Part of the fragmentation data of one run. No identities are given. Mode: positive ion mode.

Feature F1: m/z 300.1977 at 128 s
m/z, abundance
300.200, 100
193.135, 31
216.122, 23
250.155, 17
271.055, 10
143.094, 9
252.983, 9
194.145, 8
165.105, 8
202.110, 7
144.067, 7
211.062, 7
193.905, 6
145.041, 6
285.152, 6
272.170, 6
159.060, 6
181.018, 6
265.027, 6
275.266, 6
239.016, 5
234.018, 5

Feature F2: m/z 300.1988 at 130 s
m/z, abundance
193.138, 100
300.195, 91
159.068, 44
202.108, 43
84.080, 39
123.117, 32
102.093, 19
245.142, 19
200.148, 18
158.050, 17
143.089, 17
202.953, 16
232.120, 16
255.031, 16
216.124, 15
217.129, 15
203.103, 15
250.154, 15
113.067, 14
168.043, 14
201.043, 14
226.060, 14

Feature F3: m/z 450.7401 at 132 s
m/z, abundance
187.145, 100
422.855, 84
169.032, 72
359.246, 70
425.046, 65
216.141, 61
330.167, 61
213.007, 59
266.134, 57
291.216, 56
400.239, 56
337.084, 53
342.138, 53
188.157, 52
306.115, 51
385.989, 51
289.018, 48
362.905, 48
115.089, 47
130.111, 47
377.063, 47
448.188, 46

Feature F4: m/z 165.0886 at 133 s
m/z, abundance
165.087, 100
125.987, 22
143.999, 15
149.025, 14
153.001, 14
85.964, 14
131.003, 14
156.033, 13
162.012, 12
157.847, 9
125.072, 4
102.947, 4

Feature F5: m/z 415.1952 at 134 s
m/z, abundance
132.102, 100
86.096, 63
219.131, 63
406.191, 41
335.651, 29
406.692, 26
110.070, 23
177.114, 21
324.146, 21
201.125, 17
89.056, 15
216.126, 14
380.998, 14
220.148, 13
190.019, 13
197.122, 13
372.696, 12
169.076, 12
336.841, 12
295.010, 11
133.087, 11
93.069, 11

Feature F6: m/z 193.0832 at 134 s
m/z, abundance
193.083, 100
135.042, 66
175.004, 45
99.002, 38
138.073, 35
131.927, 34
152.958, 34
168.950, 31
83.022, 25
150.983, 23
164.953, 23
150.089, 14

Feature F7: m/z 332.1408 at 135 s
m/z, abundance
332.142, 100
245.108, 32
288.153, 20
314.138, 13
231.061, 12
274.974, 10
217.002, 9
161.042, 8
303.807, 8
205.074, 7
254.054, 7
330.151, 7
174.077, 7
208.066, 7
287.057, 7
203.035, 7
330.224, 7
178.053, 7
116.110, 6
243.135, 6
292.016, 6
291.007, 6

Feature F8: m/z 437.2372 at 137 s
m/z, abundance
437.235, 100
235.159, 13
394.250, 11
303.133, 7
365.015, 4
220.109, 4
264.158, 4
84.042, 4
185.090, 3
295.169, 3
270.144, 3
435.158, 3
236.146, 3
370.084, 3
213.090, 3
86.098, 3
283.087, 3
353.119, 3
87.060, 3
255.123, 3
261.133, 3
327.135, 3

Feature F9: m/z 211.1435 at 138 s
m/z, abundance
211.146, 100
126.999, 6
84.961, 5
149.063, 4
133.088, 3
165.976, 3
86.098, 3
138.123, 3
201.034, 2
164.071, 2
80.994, 2
155.160, 2
168.025, 2
177.020, 2
150.034, 2
80.048, 2
151.094, 2
125.986, 2
111.085, 2
117.013, 2
194.119, 2
97.991, 2

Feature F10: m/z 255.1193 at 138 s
m/z, abundance
255.122, 100
181.081, 23
226.062, 20
253.002, 18
200.098, 18
152.935, 17
123.021, 16
226.043, 15
145.977, 14
151.017, 14
204.978, 14
236.082, 13
173.135, 13
125.025, 12
192.039, 11
166.027, 11
205.040, 11
171.968, 10
197.040, 10
222.166, 10
139.969, 5

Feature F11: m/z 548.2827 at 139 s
m/z, abundance
548.289, 100
526.995, 52
297.187, 36
504.305, 27
223.114, 25
115.958, 24
284.134, 21
465.714, 21
507.503, 21
199.114, 19
515.255, 18
395.981, 17
99.045, 17
446.522, 17
531.501, 16
95.011, 15
499.021, 15
85.029, 15
149.072, 15
264.137, 15
527.988, 15
279.139, 14

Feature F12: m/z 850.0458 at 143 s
m/z, abundance
808.003, 100
850.049, 16
655.975, 15
297.922, 10
808.994, 10
245.936, 9
675.994, 9
359.947, 9
543.964, 9
250.049, 8
382.952, 8
411.938, 8
583.964, 8
175.988, 7
843.570, 7
288.010, 7
622.025, 6
845.110, 6
246.927, 6
275.984, 6
847.621, 6
154.997, 6

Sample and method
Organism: Homo sapiens
Mass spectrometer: maXis 4G
Preparation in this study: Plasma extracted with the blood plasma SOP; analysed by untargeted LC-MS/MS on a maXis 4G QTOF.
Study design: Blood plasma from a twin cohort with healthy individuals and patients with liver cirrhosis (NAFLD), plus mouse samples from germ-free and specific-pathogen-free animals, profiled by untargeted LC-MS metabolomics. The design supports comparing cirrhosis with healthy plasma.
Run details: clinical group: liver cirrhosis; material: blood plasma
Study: Nobel twin study blood plasma
Repository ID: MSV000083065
